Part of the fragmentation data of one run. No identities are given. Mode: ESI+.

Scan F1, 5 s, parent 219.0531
54.985[3%], 71.949[5%], 98.971[100%], 116.978[8%], 158.986[29%], 159.023[21%], 176.993[6%], 203.129[4%]

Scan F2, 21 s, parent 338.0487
71.034[16%], 73.031[4%], 88.060[17%], 90.054[5%], 105.084[4%], 177.033[97%], 179.030[100%], 196.055[3%], 230.034[3%], 232.030[8%], 283.032[4%], 285.030[14%]

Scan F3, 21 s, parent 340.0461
71.038[11%], 73.036[6%], 88.065[10%], 90.061[7%], 177.043[33%], 179.040[100%], 181.038[33%], 196.068[3%], 232.047[4%], 234.042[4%], 285.047[5%], 287.044[9%]

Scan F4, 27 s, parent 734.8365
136.941[21%], 218.940[21%], 234.916[16%], 276.908[24%], 292.883[28%], 300.940[16%], 398.924[16%], 456.886[44%], 472.844[19%], 472.868[19%], 480.925[15%], 496.896[11%], 538.871[26%], 538.891[14%], 554.857[50%], 570.832[12%], 636.857[28%], 734.836[100%]

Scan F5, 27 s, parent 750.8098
112.895[13%], 136.942[13%], 234.921[15%], 292.880[63%], 308.852[14%], 316.919[12%], 374.885[8%], 390.846[11%], 456.875[37%], 472.852[49%], 488.838[12%], 512.873[18%], 554.862[19%], 570.832[47%], 586.792[18%], 652.816[12%], 652.838[28%], 750.810[100%]

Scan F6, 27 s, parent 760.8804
136.939[18%], 300.947[18%], 302.941[24%], 316.921[38%], 318.920[50%], 400.928[15%], 416.896[16%], 466.961[19%], 480.922[33%], 482.926[48%], 498.903[50%], 564.930[25%], 578.901[16%], 580.905[77%], 596.871[38%], 662.889[20%], 662.917[24%], 760.879[100%]

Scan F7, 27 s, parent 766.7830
210.875[13%], 234.920[19%], 292.875[82%], 308.852[15%], 316.921[17%], 332.896[13%], 390.855[15%], 414.906[14%], 472.844[20%], 472.861[23%], 488.823[34%], 488.844[16%], 512.875[18%], 570.837[39%], 586.807[20%], 602.755[14%], 668.811[58%], 766.788[100%]

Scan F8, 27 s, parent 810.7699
136.938[40%], 218.940[32%], 234.921[32%], 236.918[37%], 300.950[33%], 318.914[34%], 334.901[85%], 434.892[34%], 514.867[100%], 516.871[58%], 516.894[31%], 554.868[63%], 614.835[74%], 630.807[81%], 710.801[57%], 712.415[50%], 712.769[65%], 750.760[33%]

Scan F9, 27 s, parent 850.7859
292.873[22%], 294.880[18%], 316.919[14%], 458.879[10%], 472.869[14%], 474.854[29%], 496.901[28%], 554.845[13%], 556.862[16%], 570.837[13%], 572.831[23%], 572.877[7%], 654.804[10%], 654.823[8%], 654.896[12%], 752.785[11%], 752.819[21%], 850.783[100%]

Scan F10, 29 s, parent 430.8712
136.940[74%], 234.917[100%], 332.893[82%], 430.873[11%]

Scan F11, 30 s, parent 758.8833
136.938[12%], 184.077[5%], 218.943[37%], 234.916[5%], 316.919[55%], 398.926[12%], 480.917[13%], 480.933[48%], 496.899[42%], 562.921[5%], 578.904[94%], 660.944[10%], 758.879[100%]

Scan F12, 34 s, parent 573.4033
89.061[4%], 409.158[30%], 409.178[12%], 425.137[20%], 453.153[19%], 513.178[36%], 538.400[18%], 573.404[100%]

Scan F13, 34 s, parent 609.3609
116.968[2%], 134.976[1%], 195.035[29%], 453.175[2%], 609.357[100%]

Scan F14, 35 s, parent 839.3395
425.136[30%], 453.167[100%], 839.335[11%]

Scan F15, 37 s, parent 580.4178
101.093[5%], 145.127[3%], 159.134[4%], 191.130[3%], 476.144[17%], 476.176[15%], 571.903[11%], 580.417[100%]

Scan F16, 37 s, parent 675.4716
101.095[5%], 145.126[3%], 217.177[8%], 259.205[6%], 261.111[6%], 433.237[10%], 437.176[10%], 437.197[68%], 453.169[89%], 455.177[22%], 544.363[3%], 675.468[100%]

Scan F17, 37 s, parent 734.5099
89.064[8%], 103.075[6%], 119.085[6%], 131.106[10%], 145.126[11%], 191.132[8%], 203.163[17%], 415.226[30%], 432.238[25%], 437.194[19%], 453.151[49%], 453.172[57%], 454.165[100%], 456.162[25%]

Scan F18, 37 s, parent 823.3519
409.164[24%], 437.195[100%], 453.159[5%], 823.344[6%]

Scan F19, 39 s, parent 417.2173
119.085[77%], 120.089[50%], 121.092[14%], 135.080[5%], 136.083[4%], 417.216[100%]

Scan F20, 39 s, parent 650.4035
119.086[7%], 219.174[51%], 236.166[2%], 281.136[2%], 387.183[2%], 415.210[39%], 432.235[14%], 438.204[2%], 453.162[3%], 454.177[6%], 455.175[4%], 456.171[8%], 650.403[100%]

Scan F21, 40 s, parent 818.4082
119.086[11%], 281.139[6%], 387.180[24%], 404.205[12%], 415.210[100%], 432.237[48%], 818.409[18%]

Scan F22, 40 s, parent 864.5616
119.086[16%], 145.123[13%], 189.148[3%], 397.197[11%], 415.212[100%], 416.210[29%], 417.203[3%], 417.216[17%], 431.207[3%], 432.232[65%], 433.241[22%], 434.242[35%], 450.186[3%], 450.206[7%], 453.163[44%], 454.163[5%], 572.909[6%], 864.552[21%]

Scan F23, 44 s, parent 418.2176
91.055[3%], 119.086[57%], 120.089[57%], 121.092[14%], 122.096[4%], 133.064[4%], 134.063[2%], 135.083[5%], 136.084[4%], 137.087[2%], 249.108[4%], 267.127[3%], 283.143[3%], 284.149[2%], 401.189[4%], 418.221[100%]

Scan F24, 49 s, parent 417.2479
91.055[3%], 107.086[3%], 119.086[100%], 120.089[64%], 121.093[17%], 133.066[3%], 135.081[11%], 136.084[8%], 282.142[3%], 283.144[4%]

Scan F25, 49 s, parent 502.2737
88.077[26%], 88.114[1%], 119.085[11%], 135.082[5%], 317.277[4%], 415.210[29%], 416.223[5%], 431.358[3%], 449.360[3%], 467.375[8%], 485.385[7%], 485.419[4%], 502.278[100%]

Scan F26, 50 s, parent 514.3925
59.053[3%], 83.087[9%], 100.112[100%], 119.085[42%], 133.088[3%], 135.079[9%], 159.136[6%], 233.049[5%], 281.135[12%], 295.118[5%], 371.223[4%], 380.103[6%], 415.211[81%], 454.163[22%], 472.168[4%], 497.364[18%], 505.856[8%], 514.390[84%]

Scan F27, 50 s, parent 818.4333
119.085[5%], 331.132[13%], 387.193[100%], 404.219[28%], 415.211[45%], 432.237[13%], 801.403[6%], 818.422[22%]

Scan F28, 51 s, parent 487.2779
59.062[18%], 469.340[5%], 487.282[100%]

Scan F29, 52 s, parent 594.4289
59.048[12%], 159.139[10%], 285.717[4%], 422.269[11%], 460.235[17%], 574.137[6%], 585.929[47%], 594.429[100%]

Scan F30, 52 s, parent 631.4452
437.194[100%], 614.465[5%], 631.452[45%]

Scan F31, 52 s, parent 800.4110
119.087[13%], 281.141[9%], 313.122[15%], 369.183[61%], 386.211[30%], 415.212[100%], 432.239[26%]

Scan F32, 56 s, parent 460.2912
119.086[53%], 135.081[18%], 281.139[12%], 415.212[100%]

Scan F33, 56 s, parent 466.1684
337.024[36%], 393.085[100%], 449.151[90%], 449.203[4%], 449.260[8%], 449.330[5%], 466.168[11%]

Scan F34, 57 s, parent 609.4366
116.968[8%], 195.036[100%], 600.928[4%], 609.437[32%]

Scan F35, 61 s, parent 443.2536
59.063[34%], 91.053[2%], 119.086[15%], 120.087[8%], 263.125[13%], 264.125[5%], 322.999[1%], 338.994[1%], 383.203[1%], 389.346[4%], 398.191[14%], 398.213[2%], 398.236[4%], 443.253[100%]

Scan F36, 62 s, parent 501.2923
59.063[14%], 119.087[9%], 120.087[1%], 359.052[3%], 360.262[7%], 483.379[1%], 501.296[100%]

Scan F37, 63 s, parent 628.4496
119.082[4%], 177.108[4%], 197.189[7%], 230.249[87%], 231.258[11%], 232.250[7%], 277.222[12%], 313.139[11%], 415.255[8%], 611.465[9%], 628.459[100%]

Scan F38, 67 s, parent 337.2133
59.063[13%], 105.070[1%], 125.102[1%], 133.065[9%], 159.119[2%], 187.114[5%], 201.045[5%], 216.949[5%], 234.954[1%], 256.962[3%], 277.023[3%], 277.153[1%], 279.092[15%], 291.280[1%], 295.040[3%], 319.164[1%], 319.270[8%], 337.216[100%]

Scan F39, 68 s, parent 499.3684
59.063[12%], 101.098[3%], 103.075[7%], 115.111[6%], 159.139[8%], 191.124[6%], 205.149[2%], 249.171[3%], 263.191[3%], 345.945[4%], 372.968[4%], 373.968[16%], 421.306[3%], 439.158[4%], 455.180[4%], 482.346[12%], 490.858[34%], 499.375[100%]

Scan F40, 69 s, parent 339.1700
59.064[16%], 98.981[36%], 158.996[41%], 219.015[8%], 219.029[8%], 219.049[28%], 227.043[28%], 283.110[100%], 339.167[57%]

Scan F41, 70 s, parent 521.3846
89.061[8%], 195.042[4%], 504.230[54%], 512.869[12%], 521.384[100%]

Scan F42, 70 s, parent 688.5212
59.054[1%], 115.113[2%], 117.091[1%], 159.137[2%], 173.154[1%], 263.122[2%], 274.275[22%], 494.318[8%], 653.307[3%], 671.305[1%], 671.324[2%], 671.466[12%], 688.515[100%]

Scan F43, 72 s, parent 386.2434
119.088[29%], 131.085[14%], 157.098[12%], 159.079[40%], 173.133[35%], 187.153[11%], 201.126[33%], 209.157[20%], 215.145[26%], 219.138[55%], 221.152[17%], 223.102[13%], 225.111[21%], 281.175[59%], 313.120[100%], 323.223[31%], 351.213[24%], 369.195[57%]

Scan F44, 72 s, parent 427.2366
59.063[100%], 119.084[26%]

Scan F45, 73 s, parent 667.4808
133.084[3%], 203.154[1%], 249.170[2%], 473.258[10%], 607.284[4%], 612.262[3%], 650.315[9%], 658.959[6%], 658.989[2%], 665.353[3%], 667.478[100%]

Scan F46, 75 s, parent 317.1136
93.067[2%], 137.102[4%], 196.959[9%], 210.998[6%], 240.243[5%], 254.256[7%], 256.969[22%], 264.236[4%], 274.962[13%], 282.232[4%], 282.251[25%], 300.272[14%], 317.116[100%]

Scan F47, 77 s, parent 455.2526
59.063[75%], 119.086[14%], 133.064[2%], 397.202[3%], 401.332[4%], 419.363[4%], 437.373[3%], 438.277[7%], 446.822[3%], 455.251[100%]

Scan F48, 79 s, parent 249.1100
91.053[4%], 103.057[3%], 105.072[12%], 133.066[100%], 143.085[5%], 159.113[4%], 219.122[5%], 249.112[14%]

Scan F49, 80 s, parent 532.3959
104.111[6%], 133.088[3%], 189.173[1%], 244.167[1%], 262.183[10%], 435.378[5%], 473.196[23%], 473.217[5%], 515.369[5%], 532.390[100%]

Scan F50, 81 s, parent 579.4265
184.071[28%], 191.128[5%], 217.187[3%], 452.166[15%], 520.341[16%], 521.341[88%], 521.361[27%], 534.255[11%], 561.383[6%], 562.265[17%], 570.936[6%], 579.426[100%]

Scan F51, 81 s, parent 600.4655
59.054[3%], 159.138[10%], 173.159[2%], 177.107[3%], 231.192[3%], 275.224[4%], 333.268[3%], 479.180[10%], 583.429[6%], 583.445[13%], 600.460[100%]

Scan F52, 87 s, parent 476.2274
419.079[10%], 431.175[100%], 435.126[26%], 476.232[82%]

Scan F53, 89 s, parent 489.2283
59.064[25%], 105.072[6%], 119.090[7%], 418.395[4%], 489.231[100%]

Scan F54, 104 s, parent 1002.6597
104.106[1%], 478.315[2%], 478.344[1%], 496.341[17%], 518.321[5%], 518.341[1%], 755.001[1%], 991.667[15%], 991.728[2%], 1002.661[100%]

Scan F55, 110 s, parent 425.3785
89.061[21%], 90.064[5%], 133.087[30%], 134.090[10%], 151.097[5%], 177.112[8%], 178.115[5%], 195.121[4%], 239.150[100%], 240.153[92%], 408.339[81%]

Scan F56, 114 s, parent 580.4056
184.073[10%], 504.345[6%], 522.355[100%], 580.408[12%]

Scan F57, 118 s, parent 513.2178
184.070[5%], 195.036[11%], 232.980[7%], 250.989[7%], 319.188[9%], 457.151[70%], 496.402[2%], 496.431[2%], 513.220[100%]

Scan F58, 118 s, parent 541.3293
104.108[10%], 184.074[9%], 219.176[26%], 281.239[6%], 317.265[5%], 377.242[4%], 421.074[4%], 470.416[7%], 481.163[7%], 481.190[12%], 496.344[13%], 505.435[5%], 506.421[13%], 511.797[9%], 523.420[18%], 523.445[9%], 524.439[10%], 541.332[100%]

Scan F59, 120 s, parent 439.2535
135.081[3%], 263.131[4%], 319.194[100%], 337.204[23%], 379.214[22%], 397.229[3%]

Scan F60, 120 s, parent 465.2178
119.083[13%], 197.073[8%], 220.122[25%], 221.133[5%], 223.139[4%], 223.154[4%], 235.147[100%], 237.163[36%], 281.113[14%], 299.116[22%], 313.134[16%], 331.142[56%], 448.365[4%], 465.212[41%]

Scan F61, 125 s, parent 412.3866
59.063[63%], 100.114[19%], 175.138[15%], 203.133[11%], 352.048[14%], 394.264[8%], 395.272[4%], 412.389[100%]

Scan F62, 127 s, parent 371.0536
59.065[12%], 116.965[12%], 116.975[3%], 129.054[6%], 134.979[6%], 159.010[14%], 161.031[7%], 184.848[4%], 195.038[59%], 328.997[15%], 336.329[20%], 371.051[100%]

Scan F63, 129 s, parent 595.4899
139.111[3%], 184.073[67%], 185.075[14%], 185.084[12%], 185.096[6%], 256.964[4%], 269.048[19%], 321.284[8%], 401.197[15%], 435.354[34%], 496.340[15%], 498.055[6%], 559.469[35%], 559.497[21%], 560.473[100%], 577.474[84%], 578.475[13%], 595.488[62%]

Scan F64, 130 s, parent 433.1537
57.073[2%], 147.020[3%], 147.117[4%], 159.080[2%], 213.163[2%], 215.143[7%], 223.050[10%], 241.061[2%], 243.175[2%], 244.997[4%], 271.202[8%], 279.112[11%], 321.028[20%], 335.176[15%], 377.091[41%], 416.212[1%], 433.152[100%]

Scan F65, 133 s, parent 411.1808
59.061[6%], 89.063[6%], 133.065[64%], 149.024[7%], 155.103[10%], 217.015[15%], 262.167[4%], 296.183[14%], 296.205[5%], 304.705[28%], 310.175[7%], 411.176[100%]

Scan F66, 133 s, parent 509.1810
104.107[35%], 148.033[19%], 184.073[27%], 223.060[7%], 321.031[17%], 323.034[37%], 324.047[12%], 378.084[9%], 379.101[12%], 380.106[37%], 435.138[13%], 435.167[13%], 436.162[43%], 453.125[37%], 491.222[14%], 492.225[66%], 492.289[7%], 509.184[100%]

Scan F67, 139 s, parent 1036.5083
119.086[4%], 397.200[7%], 531.272[100%], 548.298[41%], 1036.504[37%]

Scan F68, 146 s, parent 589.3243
59.063[11%], 531.286[1%], 587.449[1%], 589.326[100%]

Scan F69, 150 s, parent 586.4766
89.062[3%], 133.087[4%], 134.090[2%], 177.111[2%], 178.115[2%], 253.218[1%], 263.236[2%], 281.243[1%], 289.240[2%], 317.272[2%], 371.226[5%], 372.229[11%], 373.235[15%], 528.382[2%], 551.466[3%], 568.437[1%], 569.460[9%], 586.478[100%]

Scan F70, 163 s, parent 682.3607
393.090[1%], 525.178[2%], 581.241[10%], 637.302[19%], 682.363[100%]

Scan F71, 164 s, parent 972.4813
581.241[14%], 637.304[100%], 654.331[23%], 972.478[20%]

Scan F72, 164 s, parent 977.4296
581.246[3%], 637.302[12%], 638.306[7%], 659.283[100%], 660.285[4%], 662.291[4%], 977.434[74%]

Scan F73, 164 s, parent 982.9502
581.245[25%], 637.302[100%], 637.777[3%], 638.306[5%], 654.327[19%], 659.296[5%], 675.258[96%], 982.947[47%]

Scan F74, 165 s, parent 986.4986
581.244[14%], 637.302[100%], 654.316[6%], 654.336[15%], 659.282[12%], 660.285[13%], 661.308[3%], 675.239[4%], 675.257[5%], 676.259[6%], 677.267[6%], 682.360[98%], 986.503[29%]

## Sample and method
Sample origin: Homo sapiens
Run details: clinical group: stopped therapy within 6 months due to arthralgia; treatment: aromatase inhibitor therapy; material: serum; time: 3 months; method: positive mode
Study: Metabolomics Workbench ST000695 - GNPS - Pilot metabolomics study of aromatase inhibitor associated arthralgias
